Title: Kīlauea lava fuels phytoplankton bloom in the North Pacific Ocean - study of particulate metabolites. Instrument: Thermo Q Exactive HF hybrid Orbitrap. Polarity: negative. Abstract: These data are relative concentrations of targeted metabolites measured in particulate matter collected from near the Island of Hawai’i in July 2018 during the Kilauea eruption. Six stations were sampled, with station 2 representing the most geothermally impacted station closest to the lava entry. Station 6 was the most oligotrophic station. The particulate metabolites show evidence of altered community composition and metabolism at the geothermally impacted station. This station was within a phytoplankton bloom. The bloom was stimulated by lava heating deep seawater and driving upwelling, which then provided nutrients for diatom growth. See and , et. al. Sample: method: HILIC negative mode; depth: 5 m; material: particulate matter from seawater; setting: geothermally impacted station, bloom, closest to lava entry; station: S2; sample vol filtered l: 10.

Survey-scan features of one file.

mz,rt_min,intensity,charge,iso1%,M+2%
124.9905,10.57,1.3e4,-,-,-
61.1146,10.59,3.7e4,-,-,-
210.0900,10.59,2.1e4,-,-,-
130.5035,10.59,1.6e4,-,-,-
183.0043,10.59,1.5e4,-,-,-
99.0441,10.59,9.4e3,-,-,-
125.9454,10.61,6.1e4,-,-,-
174.8387,10.61,2.1e4,-,-,-
254.9390,10.61,2.1e4,-,-,-
159.9047,10.61,1.7e4,-,-,-
193.8132,10.61,1.6e4,-,-,-
180.8551,10.61,1.3e4,-,-,-
286.8805,10.61,1.2e4,-,-,-
172.0721,10.62,2.1e4,-,-,-
164.0381,10.62,2.0e4,-,-,-
94.9939,10.62,1.8e4,-,-,-
417.9116,10.62,1.6e4,-,-,-
291.2098,10.62,1.3e4,-,-,-
145.0610,10.64,2.4e4,-,-,-
115.0026,10.65,1.6e5,-,-,-
160.0274,10.65,7.7e4,-,-,-
800.0117,10.65,2.0e4,-,-,-
152.9950,10.67,1.1e5,-,-,-
71.0126,10.67,6.7e4,-,-,-
217.0296,10.67,3.9e4,-,-,-
225.0170,10.67,3.9e4,-,-,-
203.0922,10.67,3.9e4,-,-,-
169.0084,10.67,3.8e4,-,-,-
210.9417,10.67,1.9e4,-,-,-
346.8915,10.67,1.5e4,-,-,-
335.9027,10.67,1.4e4,-,-,-
99.9691,10.67,1.3e4,-,-,-
266.9052,10.67,1.1e4,-,-,-
407.0008,10.69,2.9e4,-,-,-
211.0012,10.69,2.5e4,-,-,-
275.9357,10.69,1.9e4,-,-,-
129.0548,10.69,1.4e4,-,-,-
199.9537,10.70,3.0e4,-,-,-
404.5598,10.70,1.7e4,-,-,-
74.9390,10.72,2.0e5,-,-,-
60.9834,10.72,4.2e4,-,-,-
222.9699,10.72,1.8e4,-,-,-
130.5034,10.72,1.3e4,-,-,-
273.0292,10.72,1.3e4,-,-,-
140.0707,10.72,1.3e4,-,-,-
141.0296,10.72,1.0e4,-,-,-
93.9220,10.72,9.6e3,-,-,-
198.9540,10.73,2.4e5,-,-,-
106.0400,10.73,1.4e5,-,-,-
173.0814,10.73,2.4e4,-,-,-
99.9247,10.75,1.2e5,-,-,-
327.1204,10.75,3.9e4,-,-,-
283.1305,10.75,1.6e4,-,-,-
729.3389,10.77,2.6e4,-,-,-
281.0883,10.77,2.1e4,-,-,-
144.9909,10.77,1.2e4,-,-,-
267.1111,10.78,4.8e4,-,-,-
784.3390,10.80,5.2e4,-,-,-
174.0452,10.80,4.3e4,-,-,-
79.9562,10.80,1.9e4,-,-,-
236.1141,10.81,1.3e5,-,-,-
286.1068,10.81,1.1e5,-,-,-
692.6719,10.81,7.8e4,-,-,-
357.9821,10.81,7.7e4,-,-,-
677.0013,10.81,6.2e4,1,34,-
358.9805,10.81,5.1e4,-,-,-
570.9931,10.81,4.3e4,-,-,-
661.3314,10.81,4.3e4,-,-,-
625.9941,10.81,3.9e4,-,-,-
102.0550,10.81,3.4e4,-,-,-
519.9875,10.81,3.2e4,-,-,-
626.9925,10.81,3.0e4,-,-,-
514.9952,10.81,2.9e4,3,116,-
621.0017,10.81,2.6e4,-,-,-
166.0174,10.81,2.6e4,-,-,-
534.3279,10.81,2.1e4,-,-,-
168.0297,10.81,1.9e4,-,-,-
593.5012,10.81,1.8e4,-,-,-
337.8988,10.81,1.6e4,-,-,-
171.0059,10.81,1.5e4,-,-,-
338.9665,10.83,2.2e5,1,21,81
515.9932,10.83,1.2e5,1,37,-
659.9986,10.83,9.2e4,-,-,-
327.4862,10.83,8.9e4,-,-,-
658.6677,10.83,7.7e4,-,-,-
641.6647,10.83,7.3e4,-,-,-
598.4941,10.83,6.4e4,1,49,-
596.4976,10.83,6.1e4,-,-,-
491.4890,10.83,5.9e4,-,-,-
802.6724,10.83,5.7e4,-,-,-
595.4987,10.83,5.5e4,-,-,-
621.9999,10.83,5.4e4,-,-,-
342.9606,10.83,5.3e4,-,-,-
622.9988,10.83,5.2e4,3,58,-
676.3344,10.83,5.2e4,-,-,-
836.3433,10.83,4.8e4,-,-,-
641.0003,10.83,4.7e4,-,-,-
444.6565,10.83,4.4e4,-,-,-
487.4945,10.83,4.4e4,-,-,-
606.9950,10.83,4.0e4,-,-,-
501.6543,10.83,3.9e4,-,-,-
288.1038,10.83,3.8e4,-,-,-
434.4915,10.83,3.6e4,-,-,-
482.6552,10.83,3.5e4,-,-,-
767.3370,10.83,3.4e4,-,-,-
698.6624,10.83,3.0e4,-,-,-
782.0082,10.83,3.0e4,-,-,-
438.4856,10.83,3.0e4,-,-,-
729.0058,10.83,2.8e4,-,-,-
544.4922,10.83,2.8e4,-,-,-
518.9888,10.83,2.7e4,-,-,-
728.0060,10.83,2.5e4,-,-,-
545.4909,10.83,2.5e4,-,-,-
755.5062,10.83,2.3e4,-,-,-
260.0782,10.83,2.3e4,-,-,-
354.9444,10.83,2.2e4,-,-,-
594.5001,10.83,2.1e4,-,-,-
333.4777,10.83,1.7e4,-,-,-
197.9729,10.84,3.7e5,-,-,-
838.0074,10.84,2.4e5,1,44,44
328.4847,10.84,2.2e5,-,-,-
329.4834,10.84,2.1e5,-,-,-
302.9898,10.84,1.8e5,1,19,48
330.4819,10.84,1.6e5,-,-,-
301.9830,10.84,1.4e5,-,-,-
356.9836,10.84,1.4e5,-,-,-
174.9530,10.84,1.3e5,-,-,-
108.9188,10.84,1.3e5,-,-,-
462.9905,10.84,1.3e5,-,-,-
331.4804,10.84,1.2e5,-,-,-
355.9849,10.84,1.1e5,-,-,-
250.9766,10.84,8.8e4,-,-,-
463.9882,10.84,8.8e4,-,-,-
409.9869,10.84,8.3e4,-,-,-
246.9824,10.84,8.0e4,-,-,-
176.9485,10.84,7.6e4,-,-,-
623.9972,10.84,7.3e4,-,-,-
490.4907,10.84,7.3e4,-,-,-
697.9970,10.84,6.7e4,-,-,-
597.4951,10.84,6.7e4,-,-,-
407.9897,10.84,6.7e4,-,-,-
156.9424,10.84,6.2e4,-,-,-
299.9859,10.84,6.0e4,-,-,-
408.9887,10.84,5.5e4,-,-,-
332.4790,10.84,4.2e4,-,-,-
819.0088,10.84,4.1e4,-,-,-
445.9887,10.84,4.0e4,-,-,-
804.0030,10.84,4.0e4,-,-,-
765.3394,10.84,3.9e4,-,-,-
479.9923,10.84,3.6e4,-,-,-
496.3294,10.84,3.4e4,-,-,-
543.4949,10.84,3.0e4,-,-,-
352.9897,10.84,2.1e4,-,-,-
125.9454,10.86,2.5e5,-,-,-
210.9312,10.86,2.2e5,-,-,-
837.3416,10.86,2.0e5,1,25,84
838.6734,10.86,1.7e5,1,17,-
836.6765,10.86,1.6e5,-,-,-
106.9217,10.86,1.5e5,-,-,-
497.6602,10.86,1.3e5,1,19,106
236.9163,10.86,1.2e5,-,-,-
268.9019,10.86,1.2e5,-,-,-
464.9871,10.86,1.1e5,1,31,37
500.3229,10.86,9.6e4,-,-,-
693.3370,10.86,9.5e4,1,45,-
270.8983,10.86,9.1e4,-,-,-
460.9931,10.86,8.3e4,-,-,-
199.9699,10.86,8.2e4,-,-,-
149.0447,10.86,8.1e4,-,-,-
730.0047,10.86,7.5e4,1,65,81
127.9425,10.86,7.2e4,-,-,-
427.6549,10.86,6.9e4,-,-,-
834.6805,10.86,6.6e4,3,114,-
461.9919,10.86,6.5e4,-,-,-
768.0000,10.86,6.1e4,-,-,-
436.4883,10.86,5.8e4,-,-,-
383.4849,10.86,5.5e4,-,-,-
437.4870,10.86,5.3e4,-,-,-
235.9200,10.86,5.3e4,-,-,-
294.8882,10.86,5.1e4,-,-,-
554.6576,10.86,4.9e4,-,-,-
834.0136,10.86,4.8e4,-,-,-
353.9880,10.86,4.7e4,-,-,-
426.3235,10.86,4.7e4,-,-,-
660.6654,10.86,4.7e4,-,-,-
178.9490,10.86,4.5e4,-,-,-
312.8987,10.86,4.4e4,-,-,-
569.9949,10.86,4.4e4,-,-,-
446.6529,10.86,4.4e4,-,-,-
678.9980,10.86,4.3e4,-,-,-
492.4877,10.86,4.1e4,1,49,-
410.9852,10.86,3.8e4,-,-,-
589.3281,10.86,3.7e4,-,-,-
481.9901,10.86,3.5e4,-,-,-
817.6776,10.86,3.4e4,-,-,-
821.0057,10.86,3.3e4,-,-,-
804.6694,10.86,3.3e4,-,-,-
302.9813,10.86,3.2e4,-,-,-
366.8867,10.86,3.1e4,-,-,-
836.5109,10.86,3.0e4,-,-,-
731.5032,10.86,3.0e4,-,-,-
410.6528,10.86,2.8e4,-,-,-
276.4800,10.86,2.7e4,-,-,-
372.8655,10.86,2.5e4,-,-,-
572.9908,10.86,2.5e4,-,-,-
180.9462,10.86,2.4e4,-,-,-
585.9986,10.86,2.3e4,-,-,-
874.0108,10.86,2.1e4,-,-,-
555.3226,10.86,2.1e4,-,-,-
275.4812,10.86,2.0e4,-,-,-
733.3329,10.86,1.7e4,-,-,-
338.8954,10.86,1.7e4,-,-,-
497.3266,10.86,1.5e4,-,-,-
74.9390,10.88,3.4e5,-,-,-
286.9124,10.88,2.9e5,-,-,-
123.9483,10.88,2.3e5,-,-,-
836.0103,10.88,1.8e5,1,52,-
288.9091,10.88,1.6e5,-,-,-
694.0030,10.88,1.6e5,1,29,85
694.6683,10.88,1.4e5,1,22,88
91.9656,10.88,1.2e5,-,-,-
82.9530,10.88,1.1e5,-,-,-
292.8921,10.88,1.1e5,-,-,-
659.3322,10.88,1.0e5,-,-,-
783.0078,10.88,9.6e4,1,51,89
802.0062,10.88,7.7e4,-,-,-
553.3265,10.88,7.4e4,-,-,-
552.6604,10.88,6.6e4,-,-,-
606.3289,10.88,6.3e4,-,-,-
346.8792,10.88,6.1e4,-,-,-
496.9945,10.88,6.0e4,-,-,-
551.3288,10.88,5.8e4,-,-,-
203.0559,10.88,5.8e4,-,-,-
842.0021,10.88,5.6e4,-,-,-
820.3399,10.88,5.6e4,-,-,-
426.9891,10.88,5.3e4,-,-,-
588.6624,10.88,5.2e4,-,-,-
587.3300,10.88,5.2e4,-,-,-
787.0019,10.88,5.1e4,-,-,-
605.6627,10.88,4.9e4,-,-,-
692.0062,10.88,4.9e4,-,-,-
194.8094,10.88,4.7e4,-,-,-
604.3333,10.88,4.7e4,-,-,-
639.6696,10.88,4.5e4,-,-,-
657.3362,10.88,4.4e4,-,-,-
782.3429,10.88,4.4e4,-,-,-
785.6707,10.88,4.3e4,3,105,-
604.9973,10.88,4.1e4,-,-,-
781.6757,10.88,4.1e4,-,-,-
146.9662,10.88,4.1e4,-,-,-
518.6566,10.88,4.0e4,-,-,-
586.6646,10.88,4.0e4,-,-,-
348.8757,10.88,4.0e4,-,-,-
290.9053,10.88,4.0e4,-,-,-
435.4900,10.88,3.8e4,-,-,-
445.3225,10.88,3.7e4,-,-,-
513.9969,10.88,3.6e4,-,-,-
730.6686,10.88,3.6e4,3,133,-
838.5068,10.88,3.5e4,1,55,-
749.0024,10.88,3.5e4,-,-,-
502.3197,10.88,3.3e4,-,-,-
624.6627,10.88,3.3e4,-,-,-
781.0104,10.88,3.2e4,-,-,-
429.6518,10.88,3.0e4,-,-,-
622.6646,10.88,2.9e4,-,-,-
589.9934,10.88,2.9e4,-,-,-
643.6620,10.88,2.7e4,-,-,-
679.6647,10.88,2.7e4,-,-,-
425.6575,10.88,2.7e4,-,-,-
191.0557,10.88,2.6e4,-,-,-
495.6633,10.88,2.1e4,-,-,-
289.9084,10.88,2.0e4,-,-,-
733.9998,10.88,1.9e4,-,-,-
822.3378,10.88,1.8e4,-,-,-
136.8799,10.89,1.9e5,-,-,-
498.3260,10.89,1.5e5,-,-,-
695.3341,10.89,1.5e5,1,19,60
498.9914,10.89,1.3e5,-,-,-
835.3446,10.89,1.2e5,-,-,-
303.9802,10.89,1.1e5,-,-,-
517.9904,10.89,9.4e4,-,-,-
500.9886,10.89,8.6e4,-,-,-
551.9946,10.89,7.9e4,-,-,-
489.4918,10.89,7.6e4,-,-,-
801.3405,10.89,7.6e4,-,-,-
783.6743,10.89,7.2e4,-,-,-
800.6749,10.89,6.1e4,-,-,-
517.3245,10.89,5.9e4,-,-,-
640.3348,10.89,5.7e4,-,-,-
428.3200,10.89,5.6e4,-,-,-
658.0017,10.89,5.5e4,-,-,-
212.9271,10.89,5.4e4,-,-,-
411.9838,10.89,5.1e4,-,-,-
110.9158,10.89,4.8e4,-,-,-
553.9917,10.89,4.8e4,-,-,-
677.6669,10.89,4.7e4,-,-,-
675.6690,10.89,4.4e4,-,-,-
160.0608,10.89,4.4e4,-,-,-
131.2745,10.89,4.3e4,-,-,-
428.9858,10.89,4.0e4,-,-,-
128.5153,10.89,3.7e4,-,-,-
130.5034,10.89,3.7e4,-,-,-
818.3417,10.89,3.3e4,-,-,-
129.2686,10.89,3.2e4,-,-,-
835.6777,10.89,2.7e4,-,-,-
799.3434,10.89,2.7e4,-,-,-
409.3228,10.89,2.6e4,-,-,-
272.8941,10.89,2.4e4,-,-,-
821.6700,10.89,2.3e4,-,-,-
607.6598,10.89,2.3e4,-,-,-
603.6671,10.89,2.2e4,-,-,-
443.9912,10.89,2.2e4,-,-,-
768.6682,10.89,2.2e4,-,-,-
154.8560,10.89,2.1e4,-,-,-
152.8590,10.89,2.1e4,-,-,-
462.3250,10.89,1.8e4,-,-,-
443.3257,10.89,1.8e4,-,-,-
621.3352,10.89,1.7e4,-,-,-
354.9865,10.91,1.4e5,-,-,-
642.3311,10.91,7.6e4,-,-,-
382.4864,10.91,6.7e4,-,-,-
488.4937,10.91,6.7e4,-,-,-
550.6638,10.91,6.4e4,-,-,-
516.6598,10.91,6.0e4,-,-,-
819.6732,10.91,5.2e4,-,-,-
252.9737,10.91,4.8e4,-,-,-
384.4837,10.91,4.8e4,-,-,-
800.0100,10.91,4.5e4,-,-,-
480.6583,10.91,4.3e4,-,-,-
766.6707,10.91,4.0e4,-,-,-
656.6710,10.91,3.9e4,-,-,-
381.4884,10.91,3.6e4,-,-,-
542.4959,10.91,3.5e4,-,-,-
642.9968,10.91,3.4e4,-,-,-
837.5087,10.91,3.0e4,-,-,-
805.3345,10.91,2.2e4,-,-,-
380.4894,10.91,1.6e4,-,-,-
749.6687,10.91,1.4e4,-,-,-
766.0054,10.93,5.5e4,-,-,-
803.3382,10.93,5.1e4,-,-,-
305.9773,10.93,4.7e4,-,-,-
587.9956,10.93,4.6e4,-,-,-
675.0051,10.93,4.0e4,-,-,-
568.9987,10.93,3.0e4,-,-,-
758.5019,10.93,2.7e4,-,-,-
571.9926,10.93,2.2e4,-,-,-
179.0556,10.94,2.9e4,-,-,-
150.8598,10.96,3.5e5,-,-,-
163.0428,10.96,2.8e5,-,-,-
198.9540,10.97,3.4e5,-,-,-
260.7613,10.97,2.4e5,-,-,-
117.0183,10.97,2.3e5,-,-,-
314.7264,10.97,2.1e5,-,-,-
204.8251,10.97,2.1e5,-,-,-
316.7232,10.97,1.6e5,-,-,-
190.8164,10.97,1.6e5,-,-,-
202.8280,10.97,1.4e5,-,-,-
370.8696,10.97,1.4e5,-,-,-
312.7292,10.97,1.3e5,-,-,-
118.0500,10.97,1.2e5,-,-,-
287.9121,10.97,1.1e5,-,-,-
138.9201,10.97,8.8e4,-,-,-
259.0132,10.97,8.6e4,-,-,-
368.6650,10.97,8.5e4,-,-,-
165.0398,10.97,8.2e4,-,-,-
366.6681,10.97,7.8e4,-,-,-
262.7843,10.97,7.5e4,-,-,-
192.8127,10.97,7.2e4,-,-,-
273.1209,10.97,6.6e4,-,-,-
154.8978,10.97,5.1e4,-,-,-
215.0327,10.99,3.4e5,-,-,-
330.9195,10.99,3.3e5,-,-,-
288.9094,10.99,2.9e5,-,-,-
166.8348,10.99,2.8e5,-,-,-
332.9165,10.99,1.7e5,-,-,-
114.9193,10.99,1.5e5,-,-,-
138.8592,10.99,1.4e5,-,-,-
217.0297,10.99,1.4e5,-,-,-
209.9339,10.99,1.4e5,-,-,-
160.8414,10.99,1.1e5,-,-,-
162.8384,10.99,1.1e5,-,-,-
177.8592,10.99,7.1e4,-,-,-
168.9159,10.99,6.5e4,-,-,-
174.8604,10.99,6.4e4,-,-,-
68.9946,10.99,6.3e4,-,-,-
178.8583,10.99,5.6e4,-,-,-
92.9588,11.00,3.1e5,-,-,-
170.8327,11.00,2.1e5,-,-,-
61.1141,11.00,1.9e5,-,-,-
112.9846,11.00,1.9e5,-,-,-
135.8939,11.00,1.8e5,-,-,-
199.8048,11.00,1.7e5,-,-,-
184.8936,11.00,1.5e5,-,-,-
186.8908,11.00,1.4e5,-,-,-
168.8356,11.00,1.2e5,-,-,-
180.8591,11.00,9.4e4,-,-,-
84.0079,11.00,9.4e4,-,-,-
172.8298,11.00,8.5e4,-,-,-
168.8316,11.00,8.4e4,-,-,-
137.8910,11.00,6.8e4,-,-,-
